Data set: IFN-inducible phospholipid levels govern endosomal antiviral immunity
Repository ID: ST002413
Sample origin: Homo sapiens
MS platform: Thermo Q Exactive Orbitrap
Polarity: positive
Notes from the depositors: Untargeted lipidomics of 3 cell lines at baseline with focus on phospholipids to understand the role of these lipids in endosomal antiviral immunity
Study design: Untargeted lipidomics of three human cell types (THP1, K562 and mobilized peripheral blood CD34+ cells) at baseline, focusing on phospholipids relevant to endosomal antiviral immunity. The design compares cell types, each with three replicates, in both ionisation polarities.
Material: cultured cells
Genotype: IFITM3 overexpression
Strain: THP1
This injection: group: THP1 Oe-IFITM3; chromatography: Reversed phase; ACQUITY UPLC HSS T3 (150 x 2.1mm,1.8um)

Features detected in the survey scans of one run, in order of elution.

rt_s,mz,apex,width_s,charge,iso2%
514,720.4945,2.9e4,4,-,-
514,758.4977,2.1e4,16,-,-
516,385.3467,2.1e4,62,-,-
516,650.4757,2.0e4,6,-,-
516,749.5520,1.6e4,14,-,-
516,888.5592,8.1e4,5,1,-
516,611.5035,4.5e4,5,-,-
516,893.5149,3.8e4,5,-,-
516,127.1273,2.6e4,71,-,-
516,871.5327,2.2e4,7,-,-
517,549.4877,1.2e5,10,1,-
517,738.5298,5.7e4,5,1,-
517,141.1329,2.9e4,12,-,-
517,743.4827,2.9e4,5,-,-
517,200.0346,2.5e4,311,-,-
518,903.4975,8.9e4,5,1,-
518,843.5394,5.4e4,4,1,-
518,583.5085,3.4e4,4,-,-
518,508.4577,3.3e4,4,-,-
518,830.5540,2.3e4,7,-,-
518,865.5201,1.9e4,4,-,-
518,673.5276,1.9e4,12,-,-
519,599.5035,4.5e5,5,1,10
519,881.5149,3.1e5,5,1,-
519,859.5324,2.4e5,5,1,-
519,401.3415,1.1e5,5,1,-
519,451.3396,4.4e4,6,-,-
519,203.0878,3.0e4,163,-,-
519,897.4838,2.9e4,4,-,-
519,926.5753,2.6e4,9,1,-
519,575.5034,4.7e5,7,1,9
519,852.5598,4.6e5,7,1,15
519,857.5149,2.4e5,7,1,-
519,835.5328,1.9e5,7,1,15
519,879.4973,6.8e4,6,1,-
519,714.5068,5.4e4,5,-,-
519,746.5351,4.6e4,6,-,-
519,873.4833,2.6e4,7,-,-
519,818.5899,2.5e4,7,-,-
519,785.5165,2.4e4,17,-,-
519,411.3468,2.0e4,6,-,-
519,177.0800,1.9e4,438,-,-
519,781.5576,1.7e4,4,-,-
519,892.4510,1.7e4,4,-,-
519,427.3784,1.6e4,4,-,-
521,776.5797,4.0e5,4,1,12
521,798.5635,1.7e5,11,1,-
521,277.2850,8.8e4,144,1,-
521,975.6668,3.7e4,4,1,-
521,934.6401,3.0e4,4,-,-
521,250.2512,2.2e4,107,-,-
521,286.9308,2.2e4,33,-,-
521,435.3446,2.1e4,14,-,-
521,434.9629,1.8e4,25,-,-
521,367.3184,2.6e5,5,1,-
521,734.4966,1.0e5,12,1,-
521,820.5467,2.8e4,14,-,-
521,276.9020,1.6e4,28,-,-
523,235.2284,2.7e4,30,-,-
523,756.4784,2.5e4,9,-,-
523,823.5700,2.3e4,8,-,-
523,313.2736,5.9e4,9,-,-
523,749.5290,4.4e4,5,-,-
523,766.5622,3.9e4,4,-,-
523,771.5107,3.2e4,4,1,-
523,236.2356,2.9e4,140,-,-
523,688.4912,2.4e4,9,-,-
523,864.5593,2.2e4,9,-,-
523,842.5915,2.1e4,11,-,-
524,764.5448,1.4e5,7,1,-
524,769.4980,7.3e4,6,1,-
524,775.5685,5.3e4,5,-,-
524,747.5126,3.5e4,12,-,-
524,464.4313,2.7e4,5,-,-
524,845.5142,2.3e4,5,-,-
524,791.4808,1.7e4,5,-,-
525,928.5905,1.3e5,9,1,-
525,772.5480,8.2e4,6,1,-
525,651.5345,7.6e4,7,1,-
525,933.5462,5.5e4,6,1,-
525,782.4956,3.8e4,14,-,-
525,564.5065,2.7e4,7,-,-
525,698.5118,2.2e4,4,-,-
526,883.5304,3.5e5,10,1,-
526,312.3260,8.9e4,6,-,-
526,905.5136,7.9e4,7,1,-
526,1181.7520,6.6e4,4,1,-
526,710.5110,4.0e4,5,-,-
526,734.5327,3.3e4,7,-,-
526,912.5665,2.0e4,6,-,-
526,239.2248,1.9e4,93,-,-
526,220.0336,1.8e4,41,-,-
526,720.4943,1.1e5,6,1,-
526,899.4968,3.3e4,7,-,-
526,891.5369,2.2e4,4,-,-
526,918.4674,2.1e4,7,-,-
526,844.6048,1.8e4,11,-,-
526,741.5251,1.7e4,5,-,-
526,179.0478,1.6e4,37,-,-
528,861.5482,3.3e5,10,1,14
528,339.2893,2.8e5,7,1,-
528,868.6069,2.1e5,4,1,-
528,792.5739,2.0e5,6,1,15
528,942.4669,1.1e5,5,1,-
528,797.5277,8.6e4,6,1,-
528,661.5275,8.4e4,4,1,-
528,738.5061,8.0e4,16,1,-
528,775.5439,7.5e4,5,1,-
528,869.5531,6.6e4,5,1,-
528,825.5834,6.6e4,12,-,-
528,385.2734,6.3e4,4,-,-
528,609.5237,4.8e4,5,-,-
528,160.1696,2.2e4,167,-,-
528,226.2166,2.1e4,29,-,-
528,360.3234,4.5e5,5,1,-
528,929.5120,2.5e5,5,1,-
528,321.3151,2.2e5,5,1,-
528,760.5130,2.1e5,14,1,-
528,923.4998,1.7e5,5,1,-
528,396.3948,1.4e5,5,1,-
528,866.5747,1.1e5,7,1,-
528,136.7098,8.6e4,5,-,-
528,801.5833,8.4e4,5,-,-
528,341.3049,7.4e4,5,-,-
528,941.4677,6.3e4,5,-,-
528,563.5033,6.2e4,9,-,-
528,376.2973,5.3e4,5,-,-
528,756.5162,4.3e4,9,-,-
528,809.5881,4.3e4,5,-,-
528,986.6692,4.0e4,4,-,-
528,643.5295,3.8e4,3,-,-
528,697.6583,3.7e4,3,-,-
528,752.5455,3.4e4,3,-,-
528,303.3047,2.5e4,3,-,-
528,664.4908,2.4e4,19,-,-
528,240.2323,2.1e4,21,-,-
528,369.4286,1.8e4,82,-,-
528,145.1336,1.7e4,111,-,-
529,708.5533,8.8e4,5,1,-
529,873.5537,8.8e4,7,1,-
529,676.4908,8.2e4,8,1,-
529,719.5694,6.8e4,5,1,-
529,506.4205,4.7e4,7,-,-
529,731.5412,3.5e4,5,-,-
529,1014.4907,2.8e4,12,-,-
529,143.1543,1.8e4,100,-,-
530,890.5742,2.4e5,5,1,-
530,790.5591,1.8e5,7,1,-
530,613.5189,1.5e5,5,1,-
530,895.5297,8.8e4,5,1,-
530,477.3687,5.8e4,15,1,-
530,802.5386,5.3e4,6,1,-
530,783.4995,1.8e4,7,-,-
531,419.3154,2.7e5,15,1,-
531,219.0905,1.3e5,309,-,-
531,589.5188,1.2e5,8,1,-
531,795.5123,7.7e4,6,1,-
531,773.5286,5.0e4,5,-,-
531,871.5291,4.7e4,7,-,-
531,849.5473,4.7e4,7,1,-
531,666.4491,3.2e4,4,-,-
531,751.5691,2.8e4,3,-,-
531,279.1844,1.7e4,5,-,-
532,845.5534,2.4e5,5,1,-
532,585.5240,1.5e5,5,1,-
532,867.5354,8.1e4,5,-,-
532,639.5345,4.5e4,7,1,-
532,235.2331,4.2e4,10,-,-
532,680.5222,4.2e4,8,-,-
532,219.0654,3.0e4,47,-,-
532,249.2483,2.8e4,27,-,-
532,175.0643,2.0e4,51,-,-
532,240.9754,1.9e4,8,-,-
532,818.5896,1.7e4,7,-,-
532,155.1628,1.7e4,41,-,-
532,141.1460,1.6e4,42,-,-
532,922.5496,1.6e4,3,-,-
533,846.6211,1.6e5,4,1,-
533,159.0188,7.5e4,107,-,-
533,916.5902,6.9e4,7,1,-
533,379.2994,3.7e4,4,-,-
533,155.1477,3.6e4,28,-,-
533,746.5075,3.3e4,7,-,-
533,219.1268,3.2e4,83,-,-
533,561.5240,2.4e4,3,-,-
533,249.2431,2.1e4,37,-,-
533,178.0500,2.0e4,44,-,-
533,306.2039,1.7e4,28,-,-
533,871.5689,3.5e5,5,1,-
533,611.5396,2.2e5,5,1,-
533,369.3363,2.1e5,5,1,-
533,893.5509,1.5e5,5,1,-
533,363.2893,1.1e5,4,-,-
533,851.5758,8.3e4,4,-,-
533,808.5108,7.0e4,12,-,-
533,200.0959,6.2e4,415,-,-
533,870.6209,5.8e4,7,-,-
533,696.4958,5.5e4,3,1,-
533,820.6064,5.2e4,9,1,-
533,337.2736,4.9e4,7,-,-
533,829.5925,4.7e4,5,-,-
533,441.2975,4.5e4,10,-,-
533,219.0049,4.3e4,66,-,-
533,762.5103,3.5e4,11,-,-
533,821.5548,3.2e4,7,-,-
533,198.0802,2.7e4,94,-,-
533,858.5253,2.6e4,6,-,-
533,238.0357,1.9e4,37,-,-
533,226.0228,1.6e4,24,-,-
535,766.5334,8.0e4,8,1,-
535,832.5091,4.6e4,9,1,-
535,566.4544,4.5e4,5,-,-
535,758.5327,4.3e4,18,-,-
535,636.4961,3.5e4,7,-,-
535,762.5970,2.9e4,10,-,-
535,816.5749,2.3e4,4,-,-
535,140.9958,1.9e4,46,-,-
535,712.4901,1.7e4,19,-,-
535,881.5121,1.3e5,5,1,-
535,875.5002,6.0e4,5,1,-
535,894.4671,4.1e4,3,-,-
536,809.5131,3.4e4,12,-,-
536,717.5540,2.6e4,3,-,-
537,752.5213,2.7e5,10,1,-
537,933.5450,1.1e5,5,1,-
537,551.5031,8.2e4,5,-,-
537,720.4921,5.0e4,3,-,-
537,750.5061,4.4e4,10,-,-
538,786.5280,4.1e5,21,1,-
538,928.5902,3.8e5,5,1,-
538,651.5343,2.0e5,5,1,-
538,750.5648,7.7e4,5,1,-
538,522.3916,4.3e4,5,-,-
538,897.5446,3.9e4,7,-,-
538,548.4073,3.1e4,3,-,-
538,914.6142,1.7e4,5,-,-
538,793.4959,1.6e5,3,-,-
538,427.3780,8.2e4,5,1,-
538,901.5161,7.5e4,8,-,-
538,822.5613,7.3e4,5,1,-
538,812.6169,5.9e4,5,1,-
538,733.5571,5.9e4,7,-,-
538,786.5696,5.5e4,9,-,-
538,449.3600,5.3e4,9,-,-
538,897.5846,4.2e4,6,1,-
538,141.1440,3.8e4,77,-,-
538,876.5650,3.6e4,4,-,-
538,852.5510,3.3e4,3,-,-
538,637.5546,3.1e4,5,-,-
538,894.5960,3.1e4,3,-,-
538,921.4845,3.0e4,7,-,-
538,688.5462,2.7e4,10,-,-
538,698.5112,2.4e4,5,-,-
538,485.3593,2.2e4,9,-,-
540,865.6370,2.3e5,4,1,25
540,787.4858,1.3e5,3,-,-
540,847.5684,8.5e4,8,1,-
540,850.6530,7.9e4,4,1,-
540,488.3944,5.9e4,5,-,-
540,770.5321,5.0e4,15,-,-
540,155.1606,4.1e4,126,-,-
540,699.5433,3.0e4,10,-,-
540,964.6838,2.8e4,5,-,-
540,825.5454,2.7e4,7,-,-
540,785.5529,2.5e4,4,-,-
540,1022.6619,2.3e4,5,-,-
540,708.5529,1.4e5,5,1,-
540,836.6373,8.0e4,4,1,-
540,587.5393,5.4e4,5,-,-
540,680.4647,3.8e4,7,-,-
540,217.0118,2.4e4,38,-,-
540,685.5364,2.2e4,5,-,-
541,784.5841,3.0e5,7,1,-
541,760.5850,1.7e5,5,1,-
541,931.5298,1.7e5,8,1,-
541,827.5979,1.1e5,6,-,-
541,836.5938,1.0e5,7,1,-
541,776.5801,8.8e4,10,1,-
541,943.4825,8.0e4,5,-,-
541,645.5449,7.9e4,5,1,-
541,974.6733,5.3e4,4,1,-
541,782.5323,4.9e4,13,1,-
541,842.6362,4.7e4,5,-,-
541,746.5075,4.7e4,4,-,-
541,592.4703,3.2e4,10,-,-
541,663.5137,2.9e4,7,-,-
541,648.4962,2.6e4,10,-,-
541,884.6478,2.5e4,4,-,-
541,710.5113,2.5e4,11,-,-
541,163.1692,2.5e4,5,-,-
541,731.5354,2.4e4,5,-,-
541,516.9655,2.3e4,10,-,-
541,562.9295,2.2e4,43,-,-
542,722.5104,3.1e5,5,1,22
542,341.3048,2.6e5,5,1,-
542,925.5148,2.5e5,5,1,-
542,702.5066,2.3e5,9,1,-
542,800.5787,2.0e5,6,1,-
542,945.6169,2.0e5,4,1,-
542,1267.8339,1.9e5,3,1,34
542,630.5444,1.7e5,4,-,-
542,758.5682,1.6e5,5,1,-
542,944.4826,1.5e5,5,1,29
542,690.5061,1.4e5,9,1,-
542,852.6097,1.2e5,8,1,-
542,988.6839,9.7e4,5,1,-
542,776.5195,6.2e4,9,-,-
542,583.3240,5.7e4,5,-,-
542,720.5520,5.2e4,5,-,-
542,683.5010,4.8e4,5,-,-
542,748.5503,4.6e4,15,-,-
542,361.2735,4.5e4,4,-,-
542,921.6172,4.4e4,5,-,-
542,520.4361,3.8e4,10,-,-
542,684.5005,3.7e4,5,-,-
542,974.6275,3.4e4,3,-,-
542,788.5791,3.2e4,6,-,-
542,787.5736,3.1e4,5,-,-
542,660.4962,2.9e4,5,-,-
542,715.5102,2.8e4,17,-,-
542,260.9278,1.9e4,40,-,-
543,736.5588,4.4e5,4,1,-
543,792.5748,3.8e5,7,1,-
543,802.5938,1.7e5,8,1,-
543,833.6010,1.3e5,3,1,-
543,828.5531,1.1e5,8,1,-
543,733.5953,7.0e4,3,-,-
543,796.5476,6.7e4,17,-,-
543,854.6245,4.6e4,27,-,-
543,824.5422,3.8e4,10,-,-
543,491.3843,3.4e4,10,-,-
543,343.2952,2.6e4,7,-,-
543,935.5607,4.2e5,5,1,17
543,697.5248,1.1e5,5,-,-
543,706.5396,7.3e4,9,1,-
543,775.5482,6.5e4,5,-,-
543,951.5293,4.2e4,3,-,-
543,141.1339,2.9e4,9,-,-
543,720.5163,1.8e4,5,-,-
545,700.4897,9.0e4,12,1,-
545,797.5263,7.2e4,5,1,-
545,804.6081,5.7e4,7,-,-
545,1010.6615,4.3e4,4,-,-
545,369.3512,3.9e4,4,-,-
545,800.5426,3.8e4,12,1,-
545,885.5837,3.7e4,5,-,-
545,218.1064,2.3e4,5,-,-
545,267.1719,2.3e4,5,-,-
545,794.5325,2.1e4,10,-,-
545,746.5327,2.0e4,7,-,-
545,892.5895,2.8e5,6,1,-
545,615.5343,2.2e5,5,1,-
545,433.3310,1.4e5,11,1,-
545,875.5620,1.1e5,5,1,-
545,897.5446,9.2e4,5,-,-
545,858.5251,8.5e4,12,-,-
545,260.1169,6.6e4,85,-,-
546,784.5090,2.0e5,12,1,-
546,806.4923,2.8e4,10,-,-
547,868.5900,2.5e5,5,1,-
547,369.3361,2.3e5,5,1,-
547,339.2892,2.0e5,5,1,-
547,822.6217,1.8e5,5,1,-
547,786.6023,1.7e5,7,1,-
547,805.5944,1.2e5,5,1,-
547,738.5661,1.1e5,8,1,-
547,851.5631,1.1e5,6,1,-
547,794.5828,8.1e4,9,-,-
547,873.5461,7.4e4,4,-,-
547,689.5306,3.9e4,9,-,-
547,219.0653,2.4e4,12,-,-
548,1244.7836,3.1e5,5,1,25
548,723.5406,1.7e5,7,1,-
548,1024.6769,1.3e5,5,-,-
548,264.2684,1.0e5,3,-,-
548,736.4908,8.3e4,8,-,-
548,918.6051,7.1e4,12,-,-
548,687.5432,6.8e4,17,-,-
548,813.5911,6.7e4,18,-,-
548,136.4162,5.2e4,4,-,-
548,1265.7129,4.9e4,3,-,-
548,863.6462,4.8e4,5,-,-
548,641.5502,4.5e4,11,1,-
548,155.1479,4.5e4,22,-,-
548,161.0143,3.1e4,66,-,-
548,263.1703,2.9e4,72,-,-
548,235.2284,1.9e4,5,-,-
548,762.5744,4.6e5,10,1,-
548,736.5268,3.3e5,7,1,-
548,933.5435,1.7e5,6,1,-
548,823.5685,1.6e5,5,1,-
548,927.5312,1.5e5,5,1,-
548,862.6050,1.3e5,5,1,-
548,946.4983,1.2e5,5,1,-
548,563.5393,9.8e4,5,1,-
548,608.4644,8.7e4,5,-,-
548,366.1394,8.3e4,5,-,-
548,759.6117,6.2e4,5,-,-
548,774.5654,6.0e4,7,-,-
548,650.5111,6.0e4,5,-,-
